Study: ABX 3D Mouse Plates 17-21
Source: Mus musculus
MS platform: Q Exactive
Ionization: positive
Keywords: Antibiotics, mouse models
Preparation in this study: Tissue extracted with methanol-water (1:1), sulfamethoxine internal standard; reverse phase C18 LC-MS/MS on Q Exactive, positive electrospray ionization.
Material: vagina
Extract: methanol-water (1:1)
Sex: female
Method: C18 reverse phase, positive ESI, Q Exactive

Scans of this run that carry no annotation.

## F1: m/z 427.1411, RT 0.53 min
149.0143 (rel. 3)
164.0026 (rel. 4)
165.0099 (rel. 3)
186.1869 (rel. 2)
191.9961 (rel. 3)
199.0604 (rel. 19)
204.0842 (rel. 2)
207.0800 (rel. 10)
212.1341 (rel. 3)
240.0743 (rel. 2)
324.0776 (rel. 49)
340.0730 (rel. 100)
341.0761 (rel. 11)
427.1405 (rel. 15)

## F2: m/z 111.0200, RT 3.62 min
55.9349 (rel. 8)
69.9343 (rel. 36)
70.9422 (rel. 31)
70.9582 (rel. 60)
77.9991 (rel. 4)
78.9991 (rel. 3)
83.0609 (rel. 2)
87.0041 (rel. 27)
88.0043 (rel. 100)
88.9523 (rel. 9)
88.9686 (rel. 23)
89.0020 (rel. 15)
97.0095 (rel. 41)
98.0073 (rel. 7)

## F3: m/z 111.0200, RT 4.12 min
55.0547 (rel. 4)
55.9348 (rel. 7)
69.9343 (rel. 25)
70.9422 (rel. 17)
70.9582 (rel. 50)
72.9375 (rel. 2)
87.0042 (rel. 17)
88.0043 (rel. 100)
88.9525 (rel. 6)
88.9684 (rel. 17)
89.0020 (rel. 13)
97.0096 (rel. 41)
98.0075 (rel. 7)
106.0150 (rel. 2)

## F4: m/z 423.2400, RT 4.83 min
136.9051 (rel. 4)
295.1514 (rel. 20)
297.1306 (rel. 39)
423.2357 (rel. 100)

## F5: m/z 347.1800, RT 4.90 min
82.0824 (rel. 5)
178.1513 (rel. 5)
261.1464 (rel. 33)
262.1496 (rel. 5)
347.1832 (rel. 100)

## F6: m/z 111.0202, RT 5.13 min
55.9349 (rel. 6)
69.9343 (rel. 17)
70.9422 (rel. 32)
70.9582 (rel. 35)
72.9374 (rel. 6)
77.9990 (rel. 15)
87.0042 (rel. 86)
88.0044 (rel. 100)
88.9525 (rel. 13)
88.9685 (rel. 11)
89.0021 (rel. 14)
96.0094 (rel. 5)
97.0096 (rel. 46)
98.0074 (rel. 8)

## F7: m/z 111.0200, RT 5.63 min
55.9350 (rel. 4)
69.9343 (rel. 10)
70.9421 (rel. 21)
70.9582 (rel. 20)
72.9374 (rel. 4)
77.9989 (rel. 17)
87.0041 (rel. 100)
88.0043 (rel. 97)
88.9524 (rel. 9)
88.9685 (rel. 7)
89.0021 (rel. 16)
96.0092 (rel. 7)
97.0096 (rel. 40)
98.0072 (rel. 5)

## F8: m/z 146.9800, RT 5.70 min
55.9351 (rel. 9)
64.9277 (rel. 17)
70.9583 (rel. 3)
88.9688 (rel. 9)
91.0544 (rel. 2)
105.9540 (rel. 12)
119.0858 (rel. 2)
122.0196 (rel. 6)
122.9651 (rel. 14)
123.9644 (rel. 100)
124.0149 (rel. 34)
128.9507 (rel. 36)
130.0292 (rel. 3)
146.9807 (rel. 3)

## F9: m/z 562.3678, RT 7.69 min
55.9349 (rel. 68)
71.9294 (rel. 35)
72.9373 (rel. 55)
90.9478 (rel. 47)
128.9632 (rel. 11)
129.9714 (rel. 11)
151.9767 (rel. 31)
238.0654 (rel. 20)
251.0734 (rel. 31)
256.0760 (rel. 30)
269.0838 (rel. 28)
270.0904 (rel. 24)
306.1272 (rel. 25)
308.1427 (rel. 100)

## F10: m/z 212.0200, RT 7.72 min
92.0294 (rel. 3)
119.9570 (rel. 22)
121.9571 (rel. 5)
128.9506 (rel. 24)
130.9329 (rel. 4)
137.9670 (rel. 4)
140.9845 (rel. 4)
143.0005 (rel. 15)
146.9614 (rel. 14)
152.9829 (rel. 3)
170.9950 (rel. 23)
174.9910 (rel. 4)
186.9906 (rel. 4)
189.0057 (rel. 100)

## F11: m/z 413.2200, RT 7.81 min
131.0000 (rel. 28)
157.0158 (rel. 36)
166.9846 (rel. 22)
181.0520 (rel. 35)
189.0056 (rel. 30)
195.0676 (rel. 22)
203.0213 (rel. 36)
231.0163 (rel. 44)
245.0320 (rel. 100)
259.0468 (rel. 68)
273.0637 (rel. 39)
338.1855 (rel. 24)
356.1973 (rel. 22)
413.2218 (rel. 86)

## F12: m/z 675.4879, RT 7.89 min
52.0145 (rel. 4)
89.9890 (rel. 5)
229.2737 (rel. 5)
254.1099 (rel. 5)
289.1752 (rel. 6)
319.1946 (rel. 100)
321.2104 (rel. 45)
337.2045 (rel. 100)
338.2089 (rel. 6)
339.2209 (rel. 73)
395.2458 (rel. 7)
526.1356 (rel. 5)

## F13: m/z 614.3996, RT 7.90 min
55.9349 (rel. 24)
72.9374 (rel. 13)
90.9478 (rel. 21)
133.9659 (rel. 5)
151.9767 (rel. 5)
237.0565 (rel. 4)
238.0638 (rel. 4)
275.0738 (rel. 15)
277.0883 (rel. 11)
278.0964 (rel. 13)
295.0981 (rel. 13)
332.1433 (rel. 16)
334.1589 (rel. 100)
335.1640 (rel. 11)

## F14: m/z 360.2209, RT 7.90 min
56.9653 (rel. 5)
319.1943 (rel. 100)
320.1974 (rel. 8)
337.2050 (rel. 88)
338.2080 (rel. 10)
360.2226 (rel. 2)

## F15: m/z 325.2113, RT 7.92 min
59.9441 (rel. 3)
233.9006 (rel. 6)
243.8844 (rel. 5)
261.8949 (rel. 13)
325.2113 (rel. 100)

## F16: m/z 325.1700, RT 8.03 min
54.0219 (rel. 5)
92.0752 (rel. 7)
116.9722 (rel. 16)
130.9997 (rel. 10)
174.9899 (rel. 10)
189.0054 (rel. 11)
233.9011 (rel. 47)
238.8807 (rel. 9)
243.8842 (rel. 10)
261.8948 (rel. 100)
262.0121 (rel. 7)

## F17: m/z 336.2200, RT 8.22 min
159.0669 (rel. 6)
160.9677 (rel. 6)
295.1930 (rel. 24)
313.2047 (rel. 100)
331.2145 (rel. 39)

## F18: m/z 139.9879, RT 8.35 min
57.9353 (rel. 18)
72.9374 (rel. 1)
74.0967 (rel. 10)
98.9613 (rel. 8)
98.9842 (rel. 1)
116.9719 (rel. 100)
117.9760 (rel. 1)
139.9878 (rel. 3)

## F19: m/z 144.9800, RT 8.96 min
61.9282 (rel. 1)
62.9295 (rel. 19)
103.9556 (rel. 12)
120.9649 (rel. 4)
121.9661 (rel. 100)
122.9641 (rel. 1)
144.9821 (rel. 3)

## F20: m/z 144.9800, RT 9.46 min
62.9295 (rel. 19)
80.9399 (rel. 1)
103.9556 (rel. 11)
120.9650 (rel. 2)
121.9662 (rel. 100)
144.9822 (rel. 3)

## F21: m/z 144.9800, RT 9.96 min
62.9295 (rel. 21)
103.9556 (rel. 13)
120.9648 (rel. 1)
121.9661 (rel. 100)

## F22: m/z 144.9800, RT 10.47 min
62.9295 (rel. 21)
103.9556 (rel. 12)
121.9662 (rel. 100)
144.9821 (rel. 4)

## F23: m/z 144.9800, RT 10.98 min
62.9295 (rel. 19)
103.9556 (rel. 10)
121.9662 (rel. 100)
144.9823 (rel. 5)

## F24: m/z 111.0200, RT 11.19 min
50.6102 (rel. 42)
53.7621 (rel. 39)
59.6598 (rel. 45)
70.0654 (rel. 100)
84.7026 (rel. 43)
101.3738 (rel. 49)

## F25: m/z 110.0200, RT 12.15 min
68.9629 (rel. 6)
69.9343 (rel. 26)
70.9421 (rel. 5)
71.9296 (rel. 2)
72.9374 (rel. 6)
74.9978 (rel. 2)
77.9989 (rel. 16)
86.0064 (rel. 3)
86.9733 (rel. 2)
87.0041 (rel. 100)
88.0042 (rel. 8)
90.9476 (rel. 3)
96.0093 (rel. 8)
97.0095 (rel. 3)
